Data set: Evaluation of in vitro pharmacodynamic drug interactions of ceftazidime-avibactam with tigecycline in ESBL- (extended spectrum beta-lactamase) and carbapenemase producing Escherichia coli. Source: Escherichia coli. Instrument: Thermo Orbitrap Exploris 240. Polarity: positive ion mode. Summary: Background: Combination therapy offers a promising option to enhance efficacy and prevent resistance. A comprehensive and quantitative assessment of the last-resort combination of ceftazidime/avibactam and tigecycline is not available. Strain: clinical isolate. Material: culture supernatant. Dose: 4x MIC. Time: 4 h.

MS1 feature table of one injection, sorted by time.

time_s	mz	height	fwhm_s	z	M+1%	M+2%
401	113.107	3.2e4	16	-	-	-
402	267.134	1.5e5	6	-	-	-
402	284.197	3.5e4	52	-	-	-
402	81.045	2.9e4	26	-	-	-
403	132.065	1.2e6	9	-	-	-
403	122.099	4.1e4	20	-	-	-
403	480.353	3.3e4	15	-	-	-
404	228.145	8.6e5	6	1	9	3
404	116.087	5.6e4	19	-	-	-
404	125.107	3.4e4	33	-	-	-
404	244.173	3.4e4	59	-	-	-
405	90.055	1.1e6	16	-	-	-
405	253.118	3.8e4	43	-	-	-
405	285.217	3.4e4	78	-	-	-
406	106.086	5.0e4	5	-	-	-
407	179.093	3.5e4	23	-	-	-
407	512.415	3.3e4	28	-	-	-
407	228.196	3.2e4	25	-	-	-
407	496.420	3.0e4	28	-	-	-
408	212.106	1.1e5	48	-	-	-
408	295.176	6.3e4	10	-	-	-
408	156.113	4.1e4	18	-	-	-
408	75.063	3.0e4	22	-	-	-
408	566.569	2.9e4	39	-	-	-
409	233.149	9.7e5	13	1	11	-
409	106.050	1.9e5	11	-	-	-
409	123.103	9.7e4	7	-	-	-
409	187.144	3.4e4	18	-	-	-
409	307.165	3.2e4	19	-	-	-
409	162.050	3.2e4	4	-	-	-
409	680.479	3.1e4	6	-	-	-
409	288.203	3.1e4	7	-	-	-
409	142.097	3.0e4	19	-	-	-
409	146.027	3.0e4	14	-	-	-
409	214.118	2.9e4	12	-	-	-
409	274.187	2.8e4	10	-	-	-
410	84.081	2.6e5	7	1	8	-
410	146.092	1.3e5	6	-	-	-
410	76.094	7.9e4	6	-	-	-
410	374.228	6.8e4	6	-	-	-
410	209.103	3.4e4	31	-	-	-
411	186.124	3.4e4	14	-	-	-
411	139.123	3.5e4	52	-	-	-
411	178.061	3.3e4	19	-	-	-
412	132.105	4.9e4	16	-	-	-
412	258.189	4.1e4	25	-	-	-
412	122.086	4.0e4	9	-	-	-
412	484.287	3.4e4	5	-	-	-
412	168.091	3.1e4	10	-	-	-
413	106.050	1.5e5	7	-	-	-
413	382.245	1.0e5	6	-	-	-
413	279.093	3.1e4	8	-	-	-
414	132.065	1.1e6	15	-	-	-
414	253.154	4.3e4	15	-	-	-
414	170.064	3.6e4	14	-	-	-
414	186.981	3.6e4	13	-	-	-
414	122.062	3.2e4	33	-	-	-
415	173.074	3.5e4	45	-	-	-
415	684.202	2.9e4	9	-	-	-
416	174.014	4.4e4	4	-	-	-
416	273.138	3.1e4	8	-	-	-
417	98.060	1.4e5	35	-	-	-
417	304.186	5.3e4	7	-	-	-
417	157.133	4.8e4	43	-	-	-
418	360.213	3.5e5	6	1	12	-
418	84.081	2.7e5	16	-	-	-
418	71.068	1.9e5	55	-	-	-
418	494.811	8.3e4	6	-	-	-
418	342.202	8.2e4	23	-	-	-
418	228.142	5.7e4	31	-	-	-
418	470.811	5.4e4	17	-	-	-
418	103.058	3.5e4	38	-	-	-
418	101.079	3.3e4	6	-	-	-
419	90.055	1.1e6	18	-	-	-
420	200.139	2.5e5	6	-	-	-
420	180.077	3.6e4	20	-	-	-
420	345.257	3.1e4	10	-	-	-
421	778.515	1.0e5	6	1	47	-
421	190.051	8.5e4	9	-	-	-
421	128.082	5.2e4	20	-	-	-
421	102.091	4.0e4	57	-	-	-
421	316.186	3.4e4	8	-	-	-
421	382.195	3.3e4	6	-	-	-
422	168.069	5.2e5	23	-	-	-
422	117.067	2.9e5	6	-	-	-
422	283.132	2.4e5	6	-	-	-
422	206.025	1.5e5	9	-	-	-
422	399.108	1.4e5	4	-	-	-
422	132.104	1.1e5	6	-	-	-
422	384.144	1.0e5	4	-	-	-
422	287.053	7.2e4	5	-	-	-
422	74.078	6.0e4	7	-	-	-
422	119.118	5.8e4	53	-	-	-
422	266.161	5.5e4	19	-	-	-
422	370.233	5.1e4	19	-	-	-
422	338.207	4.8e4	44	-	-	-
422	313.176	3.4e4	9	-	-	-
422	288.203	3.2e4	10	-	-	-
422	71.062	3.2e4	5	-	-	-
422	176.008	3.2e4	5	-	-	-
422	224.095	3.0e4	6	-	-	-
423	303.214	7.6e5	8	1	15	-
423	121.087	3.9e5	6	-	-	-
423	284.171	3.4e5	9	1	15	13
423	160.034	2.9e5	5	-	-	-
423	175.119	2.0e5	6	-	-	-
423	368.166	1.5e5	4	-	-	-
423	228.417	1.1e5	12	-	-	-
423	331.220	1.1e5	5	-	-	-
423	309.035	1.1e5	4	-	-	-
423	68.049	6.5e4	6	-	-	-
423	340.223	5.0e4	45	-	-	-
423	519.253	4.8e4	4	-	-	-
423	178.122	3.8e4	6	-	-	-
423	236.139	3.4e4	39	-	-	-
424	158.092	4.2e5	6	-	-	-
424	263.082	1.4e5	7	-	-	-
424	225.127	1.0e5	6	-	-	-
424	497.271	9.1e4	6	-	-	-
424	312.178	8.7e4	7	-	-	-
424	218.150	4.5e4	6	-	-	-
424	394.197	4.1e4	6	-	-	-
424	112.112	3.3e4	53	-	-	-
424	269.186	2.9e4	11	-	-	-
424	367.201	2.9e4	27	-	-	-
424	288.191	4.2e4	88	-	-	-
424	275.106	3.4e4	34	-	-	-
425	154.097	3.5e4	41	-	-	-
425	237.087	3.3e4	9	-	-	-
427	494.811	4.3e4	8	-	-	-
427	250.118	3.2e4	11	-	-	-
428	106.050	1.6e5	6	-	-	-
428	141.066	3.6e4	36	-	-	-
429	132.065	1.1e6	13	-	-	-
429	74.060	5.5e5	6	-	-	-
429	100.076	5.2e5	8	1	6	-
429	101.060	4.6e5	7	-	-	-
429	302.207	4.3e4	28	-	-	-
429	131.049	3.3e4	13	-	-	-
429	225.160	3.1e4	12	-	-	-
429	253.154	3.0e4	9	-	-	-
430	270.156	1.1e6	6	1	12	-
430	283.165	3.1e4	51	-	-	-
430	86.098	3.1e4	6	-	-	-
430	236.139	2.8e4	17	-	-	-
431	292.165	4.2e5	6	1	20	-
431	84.081	2.6e5	7	-	-	-
431	135.027	4.1e4	77	-	-	-
431	360.362	3.5e4	83	-	-	-
432	281.149	4.4e5	6	1	19	-
432	559.516	3.7e4	36	-	-	-
432	139.123	3.0e4	34	-	-	-
432	112.112	3.0e4	34	-	-	-
433	74.096	3.1e5	33	-	-	-
433	707.490	5.3e4	15	1	48	-
433	142.097	2.9e4	9	-	-	-
434	120.081	1.0e6	121	-	-	-
434	200.139	4.5e5	6	1	10	-
434	223.108	7.3e4	8	-	-	-
434	343.197	7.1e4	6	-	-	-
434	221.103	2.9e4	15	-	-	-
435	104.070	1.1e6	13	-	-	-
435	106.050	1.5e5	8	-	-	-
435	166.091	3.2e4	17	-	-	-
436	122.063	3.5e4	83	-	-	-
436	284.196	3.5e4	20	-	-	-
436	581.572	2.9e4	14	-	-	-
436	538.538	2.9e4	15	-	-	-
436	179.093	2.9e4	18	-	-	-
436	266.157	3.5e4	36	-	-	-
437	146.165	9.5e4	58	-	-	-
437	292.137	3.5e4	27	-	-	-
437	342.148	3.5e4	98	-	-	-
437	259.201	3.1e4	56	-	-	-
438	132.098	4.1e4	17	-	-	-
438	106.068	2.9e4	19	-	-	-
439	143.118	7.5e4	30	-	-	-
439	129.138	6.8e4	19	-	-	-
439	358.197	3.6e4	7	-	-	-
439	325.195	3.5e4	87	-	-	-
440	203.223	8.0e5	25	1	11	-
440	263.082	5.7e4	6	-	-	-
440	300.202	4.1e4	5	-	-	-
442	90.055	9.8e5	7	-	-	-
442	132.065	9.3e5	5	-	-	-
442	376.255	1.8e5	102	-	-	-
442	228.419	4.9e4	14	-	-	-
442	444.264	3.7e4	28	-	-	-
443	74.096	3.6e5	10	-	-	-
443	238.155	3.4e4	19	-	-	-
443	194.129	3.2e4	19	-	-	-
443	394.352	3.0e4	12	-	-	-
444	387.224	3.7e4	10	-	-	-
444	285.217	2.9e4	19	-	-	-
444	344.218	2.8e4	6	-	-	-
445	106.050	1.4e5	9	-	-	-
445	216.134	3.4e4	6	-	-	-
446	116.053	6.3e4	27	-	-	-
446	86.098	5.4e4	7	-	-	-
447	74.060	5.6e5	8	-	-	-
